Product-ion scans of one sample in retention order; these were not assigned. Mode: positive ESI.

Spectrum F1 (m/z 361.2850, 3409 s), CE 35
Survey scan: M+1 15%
227.213/4  245.149/5  247.138/4  255.213/4  273.122/12
290.208/30  343.358/11  344.384/100

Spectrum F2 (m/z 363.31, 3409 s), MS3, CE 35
246.146/2  247.138/5  256.074/3  257.322/4  274.239/4
275.255/8  291.116/13  292.271/29  328.481/3  345.596/28
346.323/100

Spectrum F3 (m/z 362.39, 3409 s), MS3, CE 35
246.224/3  255.566/2  256.375/5  263.198/3  273.204/7
274.335/12  290.569/12  291.315/30  292.305/7  344.245/14
345.287/100  346.353/43

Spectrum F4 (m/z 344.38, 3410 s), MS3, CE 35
164.166/16  175.001/8  175.892/7  178.160/9  194.050/21
204.153/34  206.127/25  218.162/36  227.204/19  229.049/7
245.141/32  255.106/12  256.171/12  259.943/12  271.350/6
272.305/11  273.192/25  274.237/11  298.186/7  302.277/100
316.333/16  326.293/38

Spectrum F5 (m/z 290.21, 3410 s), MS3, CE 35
125.108/4  138.167/3  147.013/4  150.811/6  164.161/18
175.066/3  178.007/5  180.168/10  191.999/5  194.164/4
203.035/12  215.130/11  217.097/7  227.275/27  237.158/4
245.148/56  246.627/4  247.402/4  254.253/7  255.281/40
272.505/35  273.212/100

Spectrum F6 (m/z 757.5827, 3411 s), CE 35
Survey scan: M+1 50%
341.113/14  379.398/39  456.027/27  573.618/14  587.597/31
601.033/29  616.992/11  641.265/8  643.092/34  654.742/28
686.483/45  710.344/19  714.450/36  722.619/21  734.746/39
741.042/31  744.019/100  748.985/46

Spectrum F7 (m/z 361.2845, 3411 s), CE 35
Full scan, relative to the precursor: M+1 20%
245.207/8  247.176/3  255.147/4  273.226/10  290.277/41
344.397/100

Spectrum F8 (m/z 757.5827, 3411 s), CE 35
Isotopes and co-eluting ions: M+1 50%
379.996/25  583.565/45  597.426/95  610.395/30  698.161/23
739.623/100  750.444/36

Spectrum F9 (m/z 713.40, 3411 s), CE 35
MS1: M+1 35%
256.236/75  313.052/19  394.343/44  453.750/26  484.381/77
517.256/29  518.473/73  548.517/29  559.974/100  561.186/85
564.290/49  576.992/18  580.211/28  590.313/12  631.288/25
641.518/95  652.170/41  658.903/24  677.043/73  684.364/43
692.118/53  695.031/54

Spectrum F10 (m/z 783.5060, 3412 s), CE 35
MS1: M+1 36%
344.321/5  376.106/13  379.353/100  380.124/8  410.669/7
419.136/7  541.268/5  545.504/5  548.131/5  562.264/16
582.222/4  636.286/26  638.164/14  652.555/32  666.447/5
668.781/19  739.569/6  747.518/35  763.332/5  765.410/13

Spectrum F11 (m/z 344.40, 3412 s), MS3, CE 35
171.195/9  178.281/11  194.185/25  204.187/20  206.019/38
213.076/14  218.181/40  220.152/11  227.306/15  245.249/82
247.278/9  255.311/13  256.152/14  257.293/12  271.993/10
273.154/21  274.285/17  284.297/9  298.403/9  302.214/100
316.392/34  326.276/59

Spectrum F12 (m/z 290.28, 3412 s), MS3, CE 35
132.952/9  139.916/3  161.154/12  163.943/5  177.192/2
178.233/18  180.358/8  185.131/4  186.426/2  189.117/10
203.046/5  215.210/11  217.302/4  220.337/7  227.208/27
229.229/20  231.243/4  245.190/80  254.041/3  255.075/4
272.091/27  273.136/100

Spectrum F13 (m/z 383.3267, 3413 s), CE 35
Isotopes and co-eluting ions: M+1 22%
365.352/100

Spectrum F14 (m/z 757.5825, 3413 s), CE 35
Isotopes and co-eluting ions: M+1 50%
244.042/27  344.206/28  352.104/42  462.172/65  468.440/100
643.330/23  648.260/37  654.728/28  702.332/43  747.849/83
749.896/95  751.163/42

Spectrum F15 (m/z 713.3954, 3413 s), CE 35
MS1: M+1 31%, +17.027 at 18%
363.211/75  517.329/100  566.522/98

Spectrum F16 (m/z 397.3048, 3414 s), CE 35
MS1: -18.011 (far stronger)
237.170/2  344.399/2  362.290/10  379.264/100

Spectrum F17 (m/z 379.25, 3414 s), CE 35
361.331/100

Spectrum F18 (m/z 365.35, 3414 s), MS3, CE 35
231.165/3  259.148/6  320.490/3  330.435/11  347.507/9
348.341/100

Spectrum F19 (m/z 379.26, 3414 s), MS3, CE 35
171.145/2  182.072/3  201.284/2  230.109/3  231.209/2
243.221/4  249.270/5  255.353/4  259.241/21  281.294/3
299.393/7  304.384/2  316.402/11  326.218/3  332.345/21
334.386/5  344.288/100  350.364/21  361.305/39  362.316/40

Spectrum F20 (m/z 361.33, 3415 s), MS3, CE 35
227.208/3  245.235/8  247.177/5  255.204/5  273.247/10
290.182/39  343.462/16  344.319/100

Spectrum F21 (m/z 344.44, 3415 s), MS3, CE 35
138.145/7  161.062/12  164.096/28  184.549/6  194.162/36
201.170/21  203.488/17  204.195/50  206.376/12  208.259/6
217.373/25  218.248/32  220.062/16  232.229/10  245.278/54
247.104/62  256.420/11  273.208/69  274.154/100  288.125/9
302.209/78  326.359/39

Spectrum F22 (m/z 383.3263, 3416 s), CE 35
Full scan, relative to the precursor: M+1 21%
365.326/100

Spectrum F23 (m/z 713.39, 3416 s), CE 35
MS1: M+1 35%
319.056/22  371.994/13  429.304/31  441.326/26  483.518/22
517.069/15  519.884/33  560.098/49  571.948/14  592.428/24
601.806/35  618.495/100  620.555/13  650.160/12  651.430/52
660.186/65  673.302/29  684.106/41  685.573/77  687.188/12
694.951/36  706.229/15

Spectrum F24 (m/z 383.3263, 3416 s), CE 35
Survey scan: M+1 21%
365.588/12  366.422/100

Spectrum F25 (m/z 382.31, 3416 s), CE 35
362.208/15  363.319/26  364.342/100

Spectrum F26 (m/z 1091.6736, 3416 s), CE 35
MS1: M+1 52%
382.755/29  454.037/24  700.122/12  925.631/100  1053.416/30
1055.776/25  1073.226/16

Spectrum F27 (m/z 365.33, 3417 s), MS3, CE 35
259.244/3  330.326/12  348.286/100

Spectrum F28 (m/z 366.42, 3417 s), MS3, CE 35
232.176/2  331.370/11  348.360/7  349.424/100

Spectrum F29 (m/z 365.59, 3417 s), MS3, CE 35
259.942/5  331.380/7  348.428/29  349.409/100

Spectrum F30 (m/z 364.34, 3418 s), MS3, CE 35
228.180/3  230.233/2  247.085/4  248.204/4  257.314/2
258.281/5  273.915/3  275.255/10  276.181/5  291.185/2
292.317/8  293.345/20  336.481/4  344.416/3  346.395/21
347.328/100

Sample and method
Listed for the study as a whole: food metagenome, blank sample
Instrument: LTQ-FT (Thermo Fisher Scientific)
This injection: organism: food metagenome; food: Bread
Data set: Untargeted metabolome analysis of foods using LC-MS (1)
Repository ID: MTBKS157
